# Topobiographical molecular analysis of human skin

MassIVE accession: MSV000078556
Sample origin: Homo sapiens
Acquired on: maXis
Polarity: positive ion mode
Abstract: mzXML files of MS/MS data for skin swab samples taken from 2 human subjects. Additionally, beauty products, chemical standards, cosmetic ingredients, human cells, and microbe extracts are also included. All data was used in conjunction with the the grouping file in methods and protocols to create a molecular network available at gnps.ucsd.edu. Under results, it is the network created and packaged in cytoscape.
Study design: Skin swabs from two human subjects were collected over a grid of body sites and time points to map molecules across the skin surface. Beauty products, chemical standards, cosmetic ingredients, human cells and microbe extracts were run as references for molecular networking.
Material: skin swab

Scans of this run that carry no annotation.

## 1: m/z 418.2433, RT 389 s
strong (>30%): 105.033 163.075
medium (5-30%): 123.058 127.076 127.152 149.062 153.092 164.077 171.141 182.095 250.089 261.155 263.093 272.157

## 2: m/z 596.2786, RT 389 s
strong (>30%): 105.034 149.060 163.076 341.102
medium (5-30%): 150.064 164.078 193.086 221.115 342.105 369.133 399.144
weak (<5%): 106.036 194.092

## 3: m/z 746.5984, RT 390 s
strong (>30%): 483.367 484.373
medium (5-30%): 107.085 135.084 177.109 221.142 241.202 337.101 367.207 414.305 485.373 729.535 743.412 744.531

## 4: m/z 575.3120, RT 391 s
strong (>30%): 105.035 149.061 163.077 193.090 455.338 573.393
medium (5-30%): 265.145 283.160 325.232 471.328 491.342 494.308 495.316 572.457

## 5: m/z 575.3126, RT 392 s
strong (>30%): 105.033 149.059 163.074 193.086 221.116
medium (5-30%): 142.939 164.078 177.111 265.146 283.157 321.242 337.101 492.342 495.303

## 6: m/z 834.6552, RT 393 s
strong (>30%): 235.126 252.169 333.208 355.186 427.155 459.290 469.773 501.300 637.303 687.793 817.590 818.597 832.536 832.620

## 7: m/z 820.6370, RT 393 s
strong (>30%): 97.029 133.084 223.133 254.105 259.253 370.242 427.149 601.371 752.480 803.576 804.581 817.584 818.411 818.584

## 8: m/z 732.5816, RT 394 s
strong (>30%): 133.088 221.140 257.240 265.159 271.265 365.133 547.335 715.516 716.527 729.536
medium (5-30%): 117.090 177.108 309.191 717.516

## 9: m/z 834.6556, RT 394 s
strong (>30%): 88.935 115.079 143.114 207.110 365.135 428.147 469.251 547.771 635.379 653.298 757.451 771.862 817.603 819.602

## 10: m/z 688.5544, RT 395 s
strong (>30%): 133.085 177.113 257.248 301.272 353.218 671.492 672.495
medium (5-30%): 221.136 258.249 265.164 337.103 503.306 673.497 685.511

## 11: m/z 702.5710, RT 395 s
strong (>30%): 365.139 605.425 685.509 686.511
medium (5-30%): 127.150 133.085 161.117 163.075 177.115 271.261 337.111 366.148 503.308 606.423

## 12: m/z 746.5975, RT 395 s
strong (>30%): 128.061 133.086 177.113 183.208 227.231 271.260 309.189 315.286 321.176 547.326 649.454 729.535 730.539 743.453
